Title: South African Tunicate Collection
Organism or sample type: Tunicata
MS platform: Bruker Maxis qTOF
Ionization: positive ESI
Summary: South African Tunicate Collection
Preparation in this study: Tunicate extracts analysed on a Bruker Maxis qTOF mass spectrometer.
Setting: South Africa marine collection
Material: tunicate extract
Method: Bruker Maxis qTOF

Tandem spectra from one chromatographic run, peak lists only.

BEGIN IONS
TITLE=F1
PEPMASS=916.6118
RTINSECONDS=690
916.6130 100
914.5989 58
856.5864 19
360.1809 14
321.1301 11
854.5801 11
378.1908 9
314.1753 8
855.5826 7
912.6395 7
342.1711 7
857.5942 7
332.1828 7
286.1797 4
744.4656 4
418.1890 4
379.1970 4
400.1737 4
END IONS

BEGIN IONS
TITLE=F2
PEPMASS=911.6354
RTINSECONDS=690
378.1908 100
911.6307 88
854.5744 56
856.5904 56
358.1647 43
400.1755 40
360.1761 37
332.1892 31
684.4420 31
477.3278 26
372.1813 26
855.5873 25
354.1731 25
376.1781 25
333.1866 25
418.1892 23
909.6274 22
572.3890 19
END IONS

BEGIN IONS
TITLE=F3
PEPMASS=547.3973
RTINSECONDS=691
547.3957 100
545.3987 88
298.3463 42
467.8092 28
313.1791 26
531.4041 23
544.4392 23
END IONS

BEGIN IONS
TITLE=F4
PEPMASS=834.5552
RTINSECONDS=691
830.5729 100
831.5771 97
832.5820 49
295.1167 44
334.1659 34
277.1064 33
773.5134 17
231.1009 14
771.5544 13
770.5519 10
296.1219 10
774.5280 10
297.1247 9
259.0947 9
278.1140 8
249.1129 8
288.1633 8
659.4235 8
END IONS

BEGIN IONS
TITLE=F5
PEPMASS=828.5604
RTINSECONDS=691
828.5595 100
768.5400 17
334.1665 15
374.1580 14
770.5494 10
277.1057 9
656.4138 9
260.1639 7
295.1195 7
332.1497 6
718.4399 6
302.1794 6
306.1693 5
769.5377 5
335.1703 5
346.1646 4
356.1494 4
771.5634 4
END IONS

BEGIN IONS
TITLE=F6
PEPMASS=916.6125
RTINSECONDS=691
916.6108 100
914.5970 56
856.5914 16
360.1787 13
378.1922 12
857.5912 12
854.5862 9
314.1766 9
684.4481 9
744.4648 8
321.1320 8
354.1643 8
382.1595 7
418.1851 7
912.6328 6
379.1949 6
855.5953 6
332.1877 6
END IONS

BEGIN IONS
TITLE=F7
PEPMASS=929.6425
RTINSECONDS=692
929.6438 100
869.6224 35
870.6254 17
848.6661 16
927.6269 16
479.3100 15
390.1891 14
451.2435 14
563.3696 14
809.6124 13
349.1739 12
847.6366 12
675.5054 12
687.4564 11
926.6389 11
217.1065 11
689.5089 11
367.1788 10
END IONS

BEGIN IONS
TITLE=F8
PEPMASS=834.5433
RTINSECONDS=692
831.5763 100
830.5764 96
295.1174 68
277.1072 52
834.5421 50
832.5790 40
249.1126 21
770.5471 16
771.5554 14
334.1649 13
773.5108 12
772.5573 12
658.4197 11
259.0963 10
231.1047 9
774.5248 9
296.1235 9
260.1649 9
END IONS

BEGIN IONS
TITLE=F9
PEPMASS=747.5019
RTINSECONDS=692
709.3822 100
710.3843 31
711.3810 22
693.3492 3
712.3825 2
694.3550 1
653.3175 1
END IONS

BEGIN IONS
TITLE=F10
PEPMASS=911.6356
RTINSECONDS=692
911.6319 100
856.5881 45
855.6034 29
360.1787 28
378.1925 27
854.5895 26
314.1723 25
400.1774 23
354.1658 22
332.1915 20
572.3925 20
387.2275 18
477.3148 18
355.1813 17
376.1730 17
418.1868 16
372.1856 15
396.2050 15
END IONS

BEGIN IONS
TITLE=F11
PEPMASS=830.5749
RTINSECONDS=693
830.5740 100
828.5594 56
770.5487 20
334.1659 19
768.5356 19
295.1165 15
277.1073 12
374.1591 11
658.4275 10
352.1741 8
771.5515 7
332.1497 6
306.1704 6
288.1584 6
656.4080 6
719.4477 5
249.1117 5
718.4460 4
END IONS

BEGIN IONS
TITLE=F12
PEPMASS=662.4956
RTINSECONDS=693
662.4957 100
550.3748 23
420.3064 11
553.3889 8
421.3093 8
308.1874 6
336.1805 6
337.1659 6
551.3715 6
448.3029 5
449.2924 5
273.1867 4
224.0482 4
438.2351 3
660.4974 3
552.3763 3
554.3972 3
246.2410 3
END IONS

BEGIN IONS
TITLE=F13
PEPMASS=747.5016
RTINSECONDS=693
709.3824 100
710.3846 31
711.3806 21
693.3497 3
712.3811 2
744.5361 1
END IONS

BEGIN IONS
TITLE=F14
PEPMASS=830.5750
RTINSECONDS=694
830.5745 100
828.5592 37
770.5530 16
295.1169 16
334.1659 16
771.5547 7
277.1053 7
249.1134 6
374.1595 5
658.4283 5
718.4489 4
598.4064 4
768.5406 4
352.1755 4
288.1595 4
769.5402 4
710.5346 4
656.4117 4
END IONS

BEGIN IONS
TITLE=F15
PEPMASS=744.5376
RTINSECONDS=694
709.3816 100
744.5389 27
742.5210 15
632.4114 5
630.3967 4
693.3466 4
520.2906 4
710.3810 3
518.2683 3
251.0895 3
633.4123 2
631.4066 2
572.3937 2
684.5151 2
205.0877 2
308.1476 2
521.2247 2
653.3107 1
END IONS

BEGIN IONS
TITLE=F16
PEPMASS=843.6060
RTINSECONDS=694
843.6038 100
783.5840 63
784.5875 25
217.1063 19
323.1586 18
218.1112 17
277.1621 16
671.4587 14
785.5910 13
194.1387 11
761.6042 11
762.6024 11
341.1714 9
519.3289 9
324.1624 9
520.4142 9
407.1644 9
650.4836 8
END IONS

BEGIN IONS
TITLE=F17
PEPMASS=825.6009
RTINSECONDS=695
825.5959 100
334.1639 93
770.5534 72
374.1634 56
768.5334 54
352.1720 49
288.1609 41
316.1538 41
306.1709 39
332.1474 39
335.1686 38
771.5599 33
716.4243 32
718.4457 32
295.1201 30
769.5322 29
328.1555 27
710.5309 27
END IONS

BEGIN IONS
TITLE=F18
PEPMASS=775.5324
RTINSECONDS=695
775.5321 100
150.1268 16
772.5216 13
511.3888 10
773.3605 10
417.0057 10
664.4046 9
663.4023 9
533.3790 9
715.5359 8
337.1280 8
773.5837 8
714.4934 8
731.1240 8
755.1353 8
361.2399 7
597.9423 7
773.5044 7
END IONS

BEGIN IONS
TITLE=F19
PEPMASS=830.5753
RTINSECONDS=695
830.5751 100
334.1638 18
770.5513 16
828.5616 14
658.4282 9
771.5546 8
306.1691 8
288.1591 6
295.1194 6
352.1774 5
277.1075 4
768.5350 4
316.1536 4
270.1479 4
659.4302 3
710.5328 3
335.1684 3
718.4471 3
END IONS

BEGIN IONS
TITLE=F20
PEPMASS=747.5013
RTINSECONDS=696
709.3820 100
710.3844 30
711.3799 22
747.5009 10
251.0914 4
693.3475 3
744.5350 3
712.3829 2
745.5392 2
695.3541 1
694.3503 1
653.3169 1
687.4802 1
END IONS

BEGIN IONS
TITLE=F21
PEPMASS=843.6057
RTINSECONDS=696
843.6077 100
783.5790 18
671.4586 17
649.4764 15
784.5968 15
323.1615 13
277.1541 12
217.1031 12
785.5897 9
731.4926 8
306.1305 7
292.1463 7
841.6663 7
537.3669 7
541.3965 6
193.1306 6
154.0288 5
519.4065 5
END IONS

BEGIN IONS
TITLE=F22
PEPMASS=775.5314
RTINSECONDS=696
775.5298 100
663.4067 25
551.2939 8
473.0786 6
771.5592 5
773.3457 5
666.5063 5
361.2173 5
773.5294 5
327.2651 4
749.0104 4
335.2063 4
552.2773 4
345.1661 3
184.0749 3
773.5853 3
534.2917 3
617.5146 3
END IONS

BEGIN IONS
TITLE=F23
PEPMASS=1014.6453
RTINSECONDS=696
1014.6541 100
416.2124 33
352.1824 20
1011.6741 17
417.2092 13
370.1988 12
398.1890 11
335.1590 11
955.6421 10
476.2179 10
761.5159 9
381.1982 9
843.4947 9
647.4452 8
954.6266 8
957.6633 7
896.6551 7
956.6888 7
END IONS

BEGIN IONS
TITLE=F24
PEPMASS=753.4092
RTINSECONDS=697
709.3804 100
711.3799 97
710.3842 62
712.3818 34
713.3853 9
695.3496 5
693.3468 5
694.3520 4
749.5118 3
696.3483 2
750.5161 2
750.4074 2
251.0888 1
714.3905 1
751.4049 1
END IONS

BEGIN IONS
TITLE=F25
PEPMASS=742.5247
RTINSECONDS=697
251.0917 100
742.5225 81
687.4770 27
269.1022 21
205.0860 21
630.3972 18
575.3534 18
233.0799 17
308.1491 12
635.3776 11
684.5204 11
632.4097 11
631.4022 10
223.0961 10
252.0933 8
518.2654 8
572.3864 8
317.1710 7
END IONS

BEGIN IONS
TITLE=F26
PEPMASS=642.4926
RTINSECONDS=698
213.0757 100
535.3215 75
195.0630 41
343.2113 35
163.0744 34
253.0729 28
423.1969 26
455.3375 24
495.3279 22
327.1422 19
439.2689 19
179.0691 18
456.3419 18
139.0750 18
309.1315 17
325.1995 17
383.2058 17
181.0526 16
END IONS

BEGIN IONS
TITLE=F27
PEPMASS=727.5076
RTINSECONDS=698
251.0925 100
727.5072 83
294.1339 52
269.1012 47
382.2249 44
666.5232 39
381.2251 38
553.3789 33
667.5229 33
252.0957 33
477.3123 26
233.0780 25
293.1720 24
205.0850 23
270.1082 23
512.3615 22
223.0948 22
554.3734 19
END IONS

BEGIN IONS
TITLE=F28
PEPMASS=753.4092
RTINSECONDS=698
709.3812 100
711.3802 81
710.3833 63
712.3832 33
713.3852 8
749.5116 6
693.3495 4
750.5176 3
694.3513 3
695.3482 3
696.3488 2
653.3139 2
714.3900 1
750.4081 1
631.4318 1
655.3187 1
END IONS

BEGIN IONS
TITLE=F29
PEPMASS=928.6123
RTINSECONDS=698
928.6124 100
390.1908 14
372.1817 13
344.1876 12
868.5908 12
326.1775 7
869.5984 6
345.1858 5
354.1712 5
756.4616 5
391.1933 4
925.6572 4
327.1789 4
757.4767 3
816.4803 3
355.1685 3
587.3563 3
809.5672 3
END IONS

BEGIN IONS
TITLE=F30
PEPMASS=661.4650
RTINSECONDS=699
661.4643 100
549.3390 25
550.3524 16
269.0998 16
477.3237 14
489.3172 11
658.4942 11
659.5089 10
205.0866 10
490.3218 9
507.3378 8
377.1965 7
440.2192 7
251.0914 7
657.4525 6
437.2172 6
659.4528 6
288.2266 6
END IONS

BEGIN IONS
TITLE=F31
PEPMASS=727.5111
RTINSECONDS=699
269.1011 100
251.0907 76
727.5167 55
381.2263 43
293.1714 38
250.1419 31
270.1075 28
666.5287 21
553.3689 18
233.0838 15
205.0883 15
210.0724 14
207.1378 12
685.4429 12
294.1324 12
382.2248 12
554.3901 11
252.0965 11
END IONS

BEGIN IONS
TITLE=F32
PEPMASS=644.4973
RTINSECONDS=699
535.3217 100
213.0754 81
423.1988 59
391.2779 39
589.4408 34
211.0608 33
477.3201 31
279.1548 31
293.0640 29
195.0635 29
455.3371 26
537.3350 19
347.1783 19
379.2081 18
536.3283 16
343.2093 16
305.1695 15
441.2918 12
END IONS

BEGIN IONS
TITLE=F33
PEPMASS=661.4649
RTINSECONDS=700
661.4648 100
269.1019 46
658.5010 21
251.0890 17
478.3242 15
549.3397 14
205.0838 14
489.3317 12
183.1132 11
308.1460 11
591.4862 10
550.3395 10
377.1951 10
270.1050 10
278.1433 10
438.2167 9
477.3059 9
659.4914 8
END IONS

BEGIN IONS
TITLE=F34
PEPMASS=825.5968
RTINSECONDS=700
825.5978 100
477.3154 43
478.3174 25
334.1631 19
389.2065 13
486.3611 13
770.5566 12
317.2250 12
332.1451 12
768.5413 12
315.2104 11
343.2000 10
544.2977 9
572.3848 9
328.1555 9
487.3578 9
656.4099 8
108.0783 8
END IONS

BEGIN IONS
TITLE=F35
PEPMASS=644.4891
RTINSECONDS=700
535.3222 100
423.1975 70
211.0588 47
536.3226 36
644.4846 30
213.0754 27
391.2798 21
477.3191 20
475.3030 20
424.2096 19
405.1811 16
479.2599 15
229.0693 14
193.0498 14
195.0592 14
587.4227 14
363.1770 13
455.3389 13
END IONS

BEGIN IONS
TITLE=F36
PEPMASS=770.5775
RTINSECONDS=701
770.5845 100
663.4023 76
261.0736 31
551.2849 30
307.0855 28
325.0904 27
533.2713 27
235.0915 26
269.1020 26
473.0728 26
187.0815 25
645.3955 25
263.0935 24
380.8337 23
767.6141 20
767.5485 20
236.0941 19
511.2855 19
END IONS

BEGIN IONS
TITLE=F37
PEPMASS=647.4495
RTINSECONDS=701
647.4485 100
535.3231 15
475.3000 10
211.0599 10
423.1973 5
536.3250 4
587.4262 4
193.0487 4
363.1779 4
476.3040 3
588.4258 3
165.0541 3
424.2039 3
645.4847 3
213.0762 2
538.3367 2
590.4392 2
364.1765 2
END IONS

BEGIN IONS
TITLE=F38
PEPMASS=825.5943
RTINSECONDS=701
825.5952 100
477.3195 53
332.1506 25
317.2233 22
486.3507 20
768.5432 19
770.5540 13
718.4573 13
334.1662 12
653.4462 11
487.3597 11
417.3055 10
333.1635 10
365.1908 10
290.1646 10
478.3259 10
277.1144 10
389.2100 9
END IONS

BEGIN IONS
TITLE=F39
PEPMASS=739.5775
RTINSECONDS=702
684.5131 100
308.1490 73
572.3907 69
269.1015 54
632.4133 50
630.4008 43
290.1404 33
306.1359 31
381.2312 29
262.1418 27
737.4908 26
244.1333 26
251.0919 21
309.1469 21
234.1516 19
288.1220 19
460.2655 19
682.4957 18
END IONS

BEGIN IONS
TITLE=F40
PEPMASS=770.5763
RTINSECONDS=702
663.4091 100
770.5805 68
623.4161 52
551.2861 49
263.0863 36
473.0659 25
307.0795 23
552.2874 21
219.0622 21
767.5075 21
624.4175 20
477.3095 20
267.1590 20
645.3984 20
281.1497 18
108.0865 18
261.1147 18
392.2806 17
END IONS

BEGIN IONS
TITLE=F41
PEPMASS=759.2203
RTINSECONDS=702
299.0613 100
759.2223 72
757.5726 65
149.0419 56
503.1046 55
359.0316 47
281.0514 46
415.0369 44
221.0825 42
504.1004 40
548.3959 39
301.0607 34
355.0797 32
360.0296 32
282.0527 31
341.0175 31
225.0429 29
283.0504 29
END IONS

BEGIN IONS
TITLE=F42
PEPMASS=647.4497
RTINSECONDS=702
647.4492 100
535.3259 11
475.3017 9
211.0599 8
363.1756 8
536.3273 6
423.1978 4
474.2932 4
165.0553 4
477.3111 3
587.4262 3
476.3070 3
193.0480 3
121.0648 3
349.2327 3
194.1253 3
213.0730 3
251.0537 2
END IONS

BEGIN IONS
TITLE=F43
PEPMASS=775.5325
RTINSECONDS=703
775.5320 100
663.4079 15
645.3912 11
533.2686 8
664.4086 6
551.2867 5
665.4106 4
646.3919 3
772.5224 3
335.2158 3
773.5640 3
701.4645 2
421.1382 2
589.3371 2
184.0684 2
552.2828 2
590.3438 2
647.4136 2
END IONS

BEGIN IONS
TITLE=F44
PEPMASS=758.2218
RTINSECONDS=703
758.2221 100
281.0511 37
299.0593 35
548.3831 28
239.0965 23
359.0295 23
355.0688 22
436.2727 21
429.0900 19
225.0446 18
344.9737 18
221.0853 18
503.1058 16
341.0158 16
756.5461 13
430.0929 13
504.1019 13
360.0277 12
END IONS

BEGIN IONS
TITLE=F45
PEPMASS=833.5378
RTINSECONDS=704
833.5405 100
295.1171 56
830.5823 54
277.1071 39
829.5961 27
259.0987 25
831.5788 24
364.1757 19
346.1648 18
231.1013 18
328.1496 14
318.1678 13
296.1241 13
254.1511 12
334.1660 12
337.1318 11
233.1164 11
249.1094 10
END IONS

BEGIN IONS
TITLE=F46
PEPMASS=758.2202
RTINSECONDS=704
758.2227 100
359.0298 46
149.0468 46
503.1017 32
299.0595 32
648.4114 29
225.0452 28
300.0602 27
221.0853 25
281.0507 24
548.3903 23
301.0616 20
429.0838 19
285.0097 19
430.0860 19
239.0937 19
147.0653 18
341.0211 17
END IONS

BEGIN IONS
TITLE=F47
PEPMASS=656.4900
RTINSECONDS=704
225.0755 100
549.3386 63
656.4847 52
467.3355 42
179.0703 31
437.2137 31
207.0656 24
197.0813 22
377.1935 18
477.3174 16
545.3594 14
432.2331 14
544.3585 13
468.3405 12
151.0784 11
226.0803 10
601.4418 10
550.3376 9
END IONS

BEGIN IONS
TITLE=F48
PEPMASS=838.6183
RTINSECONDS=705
346.1653 100
782.5557 54
300.1594 28
318.1696 27
670.4280 26
364.1766 23
730.4533 19
328.1538 19
783.5549 17
347.1673 15
282.1467 15
272.1649 12
558.3040 11
671.4315 11
254.1561 9
610.4042 9
476.2971 8
319.1709 8
END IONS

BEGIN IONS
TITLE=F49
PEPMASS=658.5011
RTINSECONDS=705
549.3386 100
225.0759 95
658.5020 78
656.4850 68
437.2145 41
179.0703 26
207.0647 26
601.4408 25
377.1932 25
550.3433 25
489.3162 22
544.3591 19
197.0805 18
467.3371 17
546.3723 16
432.2340 13
226.0789 11
434.2517 10
END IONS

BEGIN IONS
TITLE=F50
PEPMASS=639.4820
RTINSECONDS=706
225.0757 100
179.0705 25
197.0811 23
467.3336 23
337.1994 17
264.1220 17
151.0729 16
226.0778 16
207.0644 15
355.2096 15
468.3402 8
243.0857 7
180.0745 6
282.1359 6
161.0635 6
208.0702 6
338.2036 6
189.0545 5
END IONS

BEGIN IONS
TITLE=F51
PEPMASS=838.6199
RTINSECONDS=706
346.1646 100
782.5500 50
300.1591 48
318.1705 24
347.1689 24
783.5579 22
670.4273 22
364.1737 20
730.4516 19
328.1552 17
610.4056 14
254.1538 14
282.1465 12
722.5328 11
301.1596 9
671.4364 9
365.1823 8
498.2859 8
END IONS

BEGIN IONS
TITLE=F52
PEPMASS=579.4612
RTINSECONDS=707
577.4437 100
225.0761 31
207.0645 20
161.0619 19
179.0682 14
226.0761 13
355.2057 11
189.0526 11
243.0866 11
535.3994 10
577.8536 10
105.0724 9
295.1835 9
296.1867 8
577.3039 8
337.1169 8
133.0588 7
162.0620 7
END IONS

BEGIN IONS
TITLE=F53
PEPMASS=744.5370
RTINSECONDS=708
251.0914 100
744.5330 53
742.5235 44
269.1005 29
233.0823 29
688.5106 25
205.0864 23
687.4799 20
306.1329 16
575.3608 16
576.3865 16
252.0945 16
458.2548 15
661.4752 14
424.2691 14
223.0971 14
189.0910 13
206.0912 13
END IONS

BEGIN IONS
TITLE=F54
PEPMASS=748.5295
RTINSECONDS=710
748.5314 100
709.3815 51
320.1508 38
688.5115 32
710.3832 27
711.3810 22
251.0924 18
450.2839 17
274.1444 16
177.0910 15
554.4105 14
666.5299 13
689.5117 13
269.1029 13
576.3865 13
228.0866 12
744.5388 12
562.4111 12
END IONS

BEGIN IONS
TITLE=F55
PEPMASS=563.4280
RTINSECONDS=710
563.4269 100
561.3994 33
452.3115 4
560.3932 4
END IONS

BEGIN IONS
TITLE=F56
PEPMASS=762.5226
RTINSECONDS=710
762.5212 100
758.5469 87
759.5485 81
265.1070 52
760.5635 34
219.1019 31
586.3993 23
658.5072 20
320.1508 16
760.7277 14
322.1545 14
661.4694 14
589.3710 14
699.5211 14
530.3558 13
649.3871 13
698.5160 13
701.4816 12
END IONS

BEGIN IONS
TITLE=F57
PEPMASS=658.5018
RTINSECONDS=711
225.0770 100
658.5031 89
207.0654 35
546.3771 22
489.3180 22
549.3419 21
179.0709 18
601.4446 14
434.2504 14
377.1929 10
547.3784 9
226.0782 9
602.4481 8
437.2174 8
490.3215 7
161.0599 7
208.0676 6
197.0805 5
END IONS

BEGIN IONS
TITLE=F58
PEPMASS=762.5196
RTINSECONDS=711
758.5433 100
762.5240 61
759.5480 47
265.1076 41
760.5603 30
237.1151 20
701.4887 20
417.2273 17
219.1042 15
124.0872 15
585.3892 14
292.1581 13
279.0838 13
228.1414 12
647.4238 12
649.3932 12
122.0978 11
320.1494 10
END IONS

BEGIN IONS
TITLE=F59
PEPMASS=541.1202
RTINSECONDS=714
541.1178 100
539.3410 7
149.0424 6
281.0462 6
283.0466 6
505.1097 5
362.0317 4
299.0698 4
167.0336 4
301.0623 4
506.1149 4
300.0660 3
539.1728 3
222.0790 3
151.0398 3
END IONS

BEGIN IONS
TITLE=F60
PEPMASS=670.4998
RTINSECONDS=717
670.5010 100
559.3743 38
558.3756 30
446.2512 19
177.0894 16
428.2535 8
334.1234 7
163.1115 7
447.2482 6
337.2383 5
END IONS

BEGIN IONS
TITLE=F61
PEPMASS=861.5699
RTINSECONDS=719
861.5713 100
217.1056 30
351.1069 25
311.1135 24
801.5466 23
859.5972 21
802.5470 16
858.6102 14
309.0994 14
803.5588 13
293.0999 11
294.1022 10
690.4674 9
320.1443 8
352.1115 8
275.0863 8
689.4211 7
749.4388 7
END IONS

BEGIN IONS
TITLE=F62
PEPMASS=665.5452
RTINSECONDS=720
558.3746 100
446.2491 37
294.1324 32
204.1378 25
276.1245 25
406.2586 21
428.2391 15
248.1302 14
334.1190 11
295.1377 10
205.1434 10
121.0644 10
177.1310 10
316.1205 9
648.5087 8
662.4744 8
174.1301 7
202.1247 7
END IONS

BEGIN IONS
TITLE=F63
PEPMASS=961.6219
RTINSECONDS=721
961.6236 100
958.6619 89
959.6671 54
349.1292 39
285.1126 18
406.1930 17
901.5989 14
898.6357 13
331.1167 12
350.1329 10
275.1304 9
899.6423 8
405.1908 8
957.6462 8
423.2062 8
303.1258 8
342.1705 8
846.5232 8
END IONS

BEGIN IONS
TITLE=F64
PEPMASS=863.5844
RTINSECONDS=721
863.5867 100
861.5723 67
311.1126 38
576.4350 28
575.4269 24
801.5534 20
293.1039 18
803.5649 18
351.1090 17
691.4387 16
804.5889 13
689.4196 12
751.4722 12
270.0844 12
305.1040 11
217.1091 11
265.1110 11
291.0894 11
END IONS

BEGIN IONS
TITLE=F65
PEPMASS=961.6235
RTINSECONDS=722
961.6232 100
958.6585 71
959.6605 47
349.1310 28
367.1440 15
406.1860 12
350.1287 11
388.1754 10
303.1230 10
901.6013 9
957.6387 9
368.1432 8
257.1158 8
331.1206 7
902.6045 7
304.1196 6
275.1313 6
321.1321 5
END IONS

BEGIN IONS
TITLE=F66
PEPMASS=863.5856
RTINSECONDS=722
863.5851 100
861.5728 81
311.1149 31
803.5684 16
801.5482 15
312.1162 15
691.4434 12
305.1033 11
247.0958 11
249.1132 11
287.0938 10
859.6177 10
575.4307 9
293.1043 9
266.1132 9
333.0934 9
219.1018 9
259.0994 9
END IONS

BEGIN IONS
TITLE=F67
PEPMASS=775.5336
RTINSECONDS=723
775.5310 100
663.4050 13
664.3990 9
533.2791 6
265.0702 5
509.3546 5
670.5128 5
772.6249 5
774.0266 5
189.1421 5
223.0632 4
666.4321 4
477.2151 3
603.3809 3
130.1570 3
553.3049 3
720.4515 3
END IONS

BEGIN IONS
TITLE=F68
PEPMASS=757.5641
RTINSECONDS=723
757.5699 100
645.4453 11
515.3795 11
544.3551 9
516.4051 8
545.3676 7
646.4446 7
431.2471 6
584.3888 6
601.4453 6
432.2448 6
320.1060 6
376.2522 6
320.1437 5
371.0966 5
265.1542 5
723.0546 5
404.2599 5
END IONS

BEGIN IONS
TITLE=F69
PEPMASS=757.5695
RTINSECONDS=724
757.5710 100
645.4460 17
515.3817 15
432.2405 8
355.0710 7
431.2521 7
320.1437 6
646.4457 6
403.2510 6
299.0628 5
173.0776 5
533.3257 4
645.5049 4
371.0976 4
544.3663 4
223.0652 3
433.2318 3
302.1403 3
END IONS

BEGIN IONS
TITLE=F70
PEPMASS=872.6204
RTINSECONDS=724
872.6196 100
870.6047 52
323.1173 18
420.2094 15
812.6125 12
259.1049 10
375.2073 10
815.5657 10
480.2779 9
192.0660 9
760.4929 8
360.1487 8
532.3258 8
287.1741 7
758.4828 7
362.1534 7
577.4501 7
870.5239 7
END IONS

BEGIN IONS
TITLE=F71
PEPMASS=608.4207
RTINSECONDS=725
608.4184 100
605.4155 5
606.4109 3
162.0513 2
END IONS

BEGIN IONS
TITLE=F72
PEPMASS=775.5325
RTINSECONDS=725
775.5329 100
663.4047 12
664.4107 6
607.3450 4
265.0715 3
233.1176 2
391.2767 2
589.3352 2
665.4246 2
221.0795 2
551.2822 2
552.2759 2
533.2700 2
279.1264 2
247.0606 2
773.5244 2
719.4824 2
608.3483 2
END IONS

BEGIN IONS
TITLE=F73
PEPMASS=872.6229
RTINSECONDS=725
872.6223 100
870.6024 40
703.4393 11
323.1143 11
305.1036 10
812.5906 9
758.4763 9
231.0984 8
761.4985 7
813.5919 7
360.1521 7
815.5762 7
814.6083 6
760.4974 6
810.5625 6
363.1589 6
362.1741 6
316.1535 6
END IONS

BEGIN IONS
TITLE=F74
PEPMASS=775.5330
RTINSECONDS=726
775.5339 100
663.4083 19
664.4069 8
665.4210 7
285.0960 5
265.0692 4
666.4271 4
221.0819 3
552.2896 3
239.0920 3
717.5356 3
551.2807 3
719.4708 3
305.1718 2
589.3382 2
694.0178 2
607.3494 2
267.0849 2
END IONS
